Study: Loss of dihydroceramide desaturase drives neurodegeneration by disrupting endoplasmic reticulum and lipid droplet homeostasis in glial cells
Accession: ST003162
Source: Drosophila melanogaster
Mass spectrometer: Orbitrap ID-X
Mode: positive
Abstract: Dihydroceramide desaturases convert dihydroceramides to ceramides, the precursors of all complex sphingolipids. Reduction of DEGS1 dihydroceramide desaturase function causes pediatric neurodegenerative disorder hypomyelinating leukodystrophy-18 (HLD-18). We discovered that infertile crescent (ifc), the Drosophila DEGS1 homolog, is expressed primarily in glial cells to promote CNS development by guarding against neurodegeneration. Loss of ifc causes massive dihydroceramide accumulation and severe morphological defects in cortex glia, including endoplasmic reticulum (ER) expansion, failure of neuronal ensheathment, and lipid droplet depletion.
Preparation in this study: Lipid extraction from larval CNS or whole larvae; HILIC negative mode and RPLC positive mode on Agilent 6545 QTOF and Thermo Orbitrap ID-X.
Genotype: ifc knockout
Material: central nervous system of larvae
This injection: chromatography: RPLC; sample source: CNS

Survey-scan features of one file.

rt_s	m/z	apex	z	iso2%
1090	794.567	5.3e4	1	-
1090	612.556	4.0e4	1	-
1092	584.525	9.2e4	1	-
1092	589.480	8.7e4	1	-
1095	220.935	9.8e4	-	-
1096	327.895	4.6e4	3	-
1097	242.917	8.2e4	-	-
1097	559.393	4.1e4	-	-
1097	808.619	9.9e4	-	-
1098	888.657	6.8e4	1	-
1099	1369.937	1.1e5	-	-
1099	751.594	9.6e4	-	-
1099	777.569	8.5e4	-	-
1099	801.569	8.5e4	-	-
1099	694.496	7.0e4	-	-
1099	264.899	5.4e4	-	-
1099	795.588	5.1e4	-	-
1099	805.600	4.2e4	-	-
1099	610.541	1.8e5	1	-
1099	1417.017	1.3e5	-	-
1099	1347.881	1.3e5	-	-
1099	718.574	9.7e4	-	-
1099	887.654	8.6e4	-	-
1099	793.608	8.4e4	-	-
1099	1383.951	7.4e4	1	41
1099	1277.940	5.5e4	-	-
1099	616.499	4.9e4	-	-
1099	608.395	4.3e4	-	-
1100	1342.925	2.8e5	1	43
1100	792.605	1.6e5	-	-
1100	615.496	1.3e5	-	-
1100	575.503	4.3e4	-	-
1100	709.545	4.3e4	-	-
1100	695.500	4.1e4	-	-
1101	768.586	1.5e5	-	-
1101	1348.885	1.2e5	1	-
1101	720.511	1.1e5	-	-
1101	607.391	1.0e5	-	-
1101	379.014	6.1e4	-	-
1101	719.577	5.5e4	-	-
1101	282.905	4.1e4	-	-
1101	883.382	4.0e4	-	-
1101	701.410	2.7e5	1	-
1101	772.585	2.1e5	1	-
1101	780.569	1.5e5	1	-
1101	770.413	7.0e4	1	-
1101	1431.032	6.8e4	-	-
1101	537.380	5.0e4	-	-
1101	1278.945	4.6e4	-	-
1101	700.473	4.2e4	-	-
1101	722.527	2.0e5	1	-
1101	807.616	1.9e5	-	-
1101	794.584	7.0e4	-	-
1101	794.566	6.1e4	-	-
1101	802.573	5.5e4	-	-
1101	809.621	4.8e4	-	-
1102	773.538	1.6e5	1	-
1102	1113.333	1.5e5	-	-
1102	1079.261	5.3e4	-	-
1102	781.597	4.1e4	-	-
1102	612.592	4.5e4	-	-
1102	583.597	4.1e4	-	-
1103	1114.334	1.7e5	1	50
1104	758.597	1.7e5	-	-
1104	640.213	5.5e4	-	-
1104	379.014	9.7e4	-	-
1104	751.522	4.6e4	-	-
1105	800.554	1.4e5	1	-
1105	857.710	4.2e4	1	-
1105	778.572	2.6e5	1	-
1105	638.215	1.4e5	1	-
1105	885.531	4.5e4	1	-
1105	615.179	6.7e4	1	-
1107	566.551	3.9e4	1	-
1108	719.606	1.2e5	1	13
1109	938.285	1.2e5	1	75
1109	979.312	4.5e4	1	64
1109	965.296	1.2e5	1	61
1112	379.014	1.0e5	-	-
1113	774.637	6.6e4	1	20
1113	622.540	5.1e4	1	-
1113	636.556	1.5e5	1	10
1113	627.496	5.7e4	-	-
1113	641.512	5.2e4	-	-
1116	513.843	1.8e5	1	-
1116	531.853	3.9e4	-	-
1117	481.889	8.7e4	-	-
1117	573.900	4.8e4	-	-
1121	707.578	4.1e4	-	-
1121	730.574	2.8e5	1	10
1123	706.574	8.8e4	-	-
1127	587.549	2.7e5	1	-
1127	668.694	1.7e5	-	-
1128	624.623	1.3e5	1	-
1128	613.624	5.4e4	1	-
1128	550.556	4.7e4	1	-
1128	612.604	1.2e5	1	9
1128	655.671	1.2e5	1	20
1128	669.687	8.5e4	1	-
1128	931.539	4.2e4	-	-
1129	861.531	2.2e5	-	-
1129	639.659	1.3e5	1	-
1129	839.550	7.2e4	1	-
1129	952.517	6.1e4	-	-
1129	877.505	4.9e4	-	-
1129	757.581	4.8e4	-	-
1129	531.351	3.9e4	-	-
1129	609.604	1.4e5	1	-
1129	816.542	1.2e5	-	-
1129	626.619	8.8e4	1	-
1129	844.541	7.9e4	1	-
1129	908.553	7.1e4	-	-
1130	1464.172	1.3e5	1	53
1130	1486.153	8.4e4	1	49
1130	834.512	5.8e4	1	36
1130	771.549	5.1e4	-	-
1130	572.395	3.9e4	-	-
1130	638.656	2.7e5	-	-
1130	833.710	2.6e5	1	24
1130	591.571	2.2e5	1	9
1130	862.535	1.1e5	1	-
1130	838.524	9.6e4	1	16
1130	792.528	7.6e4	1	-
1130	856.518	4.0e4	-	-
1130	819.695	2.6e5	1	16
1130	930.535	7.5e4	-	-
1130	974.499	5.9e4	-	-
1130	946.508	5.8e4	-	-
1130	876.303	4.5e4	-	-
1131	770.545	9.4e4	-	-
1131	833.533	7.0e4	-	-
1131	817.546	5.8e4	1	-
1131	548.517	4.6e4	-	-
1131	923.501	4.5e4	1	-
1131	848.271	1.9e5	1	58
1131	855.515	7.4e4	-	-
1131	816.647	6.7e4	1	-
1131	732.629	5.9e4	-	-
1132	875.282	7.6e4	1	61
1132	473.265	5.0e4	-	-
1135	712.609	5.8e4	1	-
1135	740.640	6.2e4	1	19
1136	534.501	5.6e4	-	-
1142	738.624	5.2e4	1	-
1142	1187.351	2.0e5	-	-
1142	1190.350	1.4e5	-	-
1143	1192.349	4.5e4	1	-
1144	1188.352	2.3e5	1	-
1144	1191.349	8.5e4	-	-
1144	887.547	4.1e4	1	-
1144	819.568	4.9e4	-	-
1145	802.570	9.4e4	1	15
1145	688.608	6.1e4	1	-
1145	716.640	5.1e4	1	-
1145	780.588	2.0e5	1	-
1145	796.582	1.9e5	1	13
1145	766.655	5.5e4	1	-
1145	693.564	5.2e4	1	-
1146	818.564	8.1e4	-	-
1147	481.889	1.3e5	-	-
1153	617.512	8.9e4	1	-
1153	612.556	8.2e4	-	-
1154	1039.314	1.0e5	1	78
1154	1013.305	9.8e4	1	53
1155	1012.304	9.5e4	-	-
1155	1054.331	4.8e4	-	-
1155	1053.330	4.1e4	-	-
1157	305.912	4.1e4	-	-
1159	596.598	2.4e5	1	11
1159	638.572	1.6e5	1	11
1159	643.527	9.3e4	1	-
1161	288.922	6.2e4	-	-
1161	669.179	5.5e4	-	-
1161	379.014	1.6e5	-	-
1161	685.158	4.1e4	-	-
1162	740.265	2.8e5	1	44
1162	685.168	1.1e5	-	-
1162	686.166	8.7e4	1	-
1162	670.180	4.1e4	-	-
1162	711.214	1.2e5	1	32
1162	754.281	9.0e4	1	45
1162	710.218	4.0e4	-	-
1163	715.232	2.2e5	1	16
1163	685.231	1.6e5	-	-
1163	686.173	6.5e4	-	-
1163	691.195	4.5e4	-	-
1163	425.215	4.1e4	-	-
1163	495.941	7.8e4	-	-
1163	479.894	4.5e4	-	-
1165	548.504	4.8e4	1	-
1166	481.889	2.0e5	-	-
1166	640.624	6.2e4	-	-
1170	624.236	1.4e5	1	-
1171	626.234	3.9e4	-	-
1177	922.290	1.3e5	1	71
1177	949.301	1.4e5	1	63
1178	758.606	4.8e4	-	-
1179	1261.370	1.5e5	1	-
1185	782.603	2.1e5	-	-
1186	573.900	1.7e5	1	-
1186	379.014	1.5e5	-	-
1186	531.853	1.3e5	-	-
1186	511.847	1.2e5	-	-
1186	470.812	5.1e4	-	-
1186	494.812	5.0e4	-	-
1186	471.796	4.3e4	-	-
1186	481.889	2.6e5	1	-
1186	804.585	9.2e4	1	15
1186	495.941	8.7e4	-	-
1186	479.894	5.1e4	-	-
1186	570.713	4.5e4	-	-
1186	424.840	4.4e4	-	-
1186	889.563	4.2e4	1	-
1187	783.607	1.0e5	-	-
1187	651.651	7.6e4	1	-
1187	615.580	1.1e5	1	9
1187	637.635	4.1e4	1	-
1189	596.598	1.5e5	1	-
1189	740.640	4.8e4	-	-
1189	768.671	4.7e4	1	-
1190	573.900	1.2e5	-	-
1190	531.853	1.0e5	-	-
1192	217.105	4.9e4	-	-
1193	1113.333	6.9e4	1	87
1194	481.889	1.9e5	-	-
1194	1086.322	6.5e4	1	86
1195	1089.321	4.1e4	-	-
1195	794.687	3.9e4	1	-
1197	379.014	1.4e5	-	-
1197	511.847	6.2e4	-	-
1197	393.066	4.1e4	-	-
1197	716.640	8.1e4	-	-
1198	744.671	6.2e4	1	15
1198	721.595	6.6e4	1	-
1199	717.643	4.0e4	-	-
1203	614.572	5.4e4	-	-
1204	619.527	9.7e4	1	-
1204	628.374	4.7e4	1	-
1209	570.443	5.2e4	1	-
1210	1326.373	8.0e4	1	-
1211	1294.363	2.7e5	1	-
1211	1321.373	2.7e5	1	-
1211	1335.389	1.1e5	1	-
1215	997.309	1.1e5	1	-
1215	1023.319	1.0e5	1	80
1216	996.309	9.8e4	-	-
1216	481.889	1.3e5	-	-
1216	759.181	6.3e4	-	-
1216	495.941	5.7e4	-	-
1216	760.179	5.3e4	-	-
1217	573.900	1.1e5	-	-
1217	531.853	8.6e4	-	-
1217	511.847	6.5e4	-	-
1217	514.845	5.3e4	-	-
1217	1037.335	4.3e4	-	-
1217	799.248	1.4e5	1	63
1217	759.254	7.1e4	1	-
1218	814.284	1.8e5	1	54
1218	828.300	1.2e5	1	38
1218	790.250	5.5e4	1	-
1218	817.283	4.7e4	1	-
1218	253.239	5.4e4	-	-
1221	698.255	2.3e5	-	-
1221	700.253	1.0e5	1	19
1222	699.256	1.4e5	-	-
1227	1187.352	4.4e4	1	96
1227	968.885	4.8e4	1	33
1227	1161.341	4.2e4	1	73
1237	1400.391	1.0e5	1	25
1237	1409.407	9.7e4	-	-
1237	1411.407	1.5e5	1	52
1237	379.014	6.6e4	-	-
1237	573.900	6.4e4	-	-
1237	511.847	4.0e4	-	-
1238	1395.392	2.3e5	1	-
1238	1368.381	2.2e5	1	-
1238	1410.408	1.2e5	-	-
1241	1386.942	8.5e4	1	40
1242	744.592	4.5e4	1	-
1246	513.843	1.7e5	-	-
1246	379.014	5.4e4	-	-
1246	1412.958	6.2e4	-	-
1246	573.900	5.0e4	-	-
1247	1413.961	6.2e4	-	-
1248	481.889	7.5e4	-	-
1248	1097.338	6.9e4	1	77
1248	1070.327	6.2e4	1	100
1250	225.207	6.2e4	-	-
1250	670.634	5.0e4	1	-
1250	642.603	1.6e5	1	14
1250	625.644	4.2e4	-	-
1250	715.546	4.0e4	-	-
1250	750.407	8.5e4	1	-
1250	1355.831	5.0e4	1	93
1250	778.590	4.2e4	1	-
1251	766.581	2.0e5	1	-
1251	732.536	5.1e4	1	-
1251	572.395	4.5e4	1	-
1252	681.484	8.5e4	-	-
1252	707.491	8.2e4	-	-
1252	648.562	6.6e4	-	-
1252	753.568	4.2e4	-	-
1254	721.507	9.7e4	-	-
1258	1389.879	1.0e5	1	47
1258	1345.916	5.8e4	1	41
1259	1367.897	2.2e5	1	39
1259	1391.973	9.0e4	1	14
1259	1411.862	5.6e4	1	47
1261	815.674	9.3e4	-	-
1261	1484.427	1.1e5	1	100
1261	1472.412	2.0e5	1	44
1262	1442.400	1.9e5	1	-
1262	1469.411	1.7e5	1	-
1263	873.267	1.9e5	1	55
1263	814.671	1.8e5	-	-
1263	772.273	1.4e5	1	43
1263	860.272	1.2e5	1	68
1263	1483.426	7.7e4	-	-
1263	1393.912	1.5e5	1	40
1263	1416.898	6.8e4	-	-
1264	1417.990	6.3e4	1	-
1264	1371.931	4.6e4	1	53
1264	732.617	7.0e4	1	-
1264	1415.894	8.2e4	-	-
1264	1437.877	4.7e4	-	-
1265	760.648	7.6e4	1	-
1268	531.853	4.5e4	-	-
1268	473.265	4.7e4	-	-
1268	800.716	2.8e5	1	13
1268	721.577	7.3e4	1	-
1268	757.648	4.3e4	1	-
1268	743.633	4.0e4	-	-
1269	744.653	2.2e5	1	14
1270	684.613	6.1e4	1	-
1270	712.645	5.9e4	1	-
1270	1441.910	3.9e4	1	42
1270	1414.973	2.6e5	1	48
1270	700.599	1.2e5	-	-
1270	1419.928	8.2e4	1	47
1270	772.684	4.2e4	1	-
1274	788.894	6.0e4	1	22
1275	1440.989	9.4e4	1	58
1275	710.629	7.0e4	-	-
1275	738.660	5.8e4	1	-
1277	1172.358	4.3e4	1	64
1288	736.645	7.3e4	1	-
1288	1396.932	6.8e4	1	-
1288	764.676	5.3e4	1	-
1289	1390.973	2.1e5	1	42
1289	732.699	1.6e5	-	-
1289	746.715	1.6e5	-	-
1289	1395.928	8.2e4	-	-
1289	690.653	4.9e4	-	-
1289	1417.910	4.4e4	-	-
1292	762.660	5.9e4	1	-
1292	645.594	4.2e4	-	-
1293	733.703	7.9e4	-	-
1293	1416.989	1.2e5	1	56
1293	747.718	7.4e4	1	-
1293	790.692	4.3e4	-	-
1294	1421.944	4.5e4	-	-
1297	846.292	6.2e4	1	58
1298	1443.005	4.0e4	-	-
1299	947.285	1.8e5	1	65
1300	379.014	4.2e4	-	-
1309	897.755	3.9e4	1	-
1309	883.738	7.0e4	1	-
1309	839.666	2.8e5	1	-
1309	853.681	2.4e5	1	20
1309	795.628	1.2e5	1	22
1310	817.610	2.3e5	1	21
1310	712.645	1.5e5	1	13
1310	740.676	1.2e5	1	15
1310	833.584	4.7e4	1	-
1311	882.733	8.0e4	-	-
1312	743.616	8.4e4	1	-
1313	766.692	2.2e5	1	18
1314	808.739	7.2e4	1	17
1317	834.754	6.9e4	1	17
1317	764.676	2.7e5	1	-
1317	792.707	2.2e5	1	16
1317	769.631	8.0e4	-	-
1318	848.770	4.9e4	1	19
1322	882.733	5.9e4	1	23
1325	481.889	6.9e4	-	-
1325	573.900	4.3e4	-	-
1326	860.770	5.6e4	-	-
1327	790.692	2.3e5	1	-
1327	920.311	4.9e4	1	54
1327	795.647	5.6e4	1	24
1328	818.723	1.6e5	1	19
1329	1021.304	1.7e5	1	89
1330	816.707	1.4e5	1	-
1330	844.738	1.0e5	-	-
1330	821.663	4.1e4	-	-
1331	845.742	6.7e4	1	-
1332	870.754	9.3e4	1	23
1333	842.723	1.3e5	1	-
1341	481.889	4.7e4	-	-
1346	740.676	1.6e5	1	16
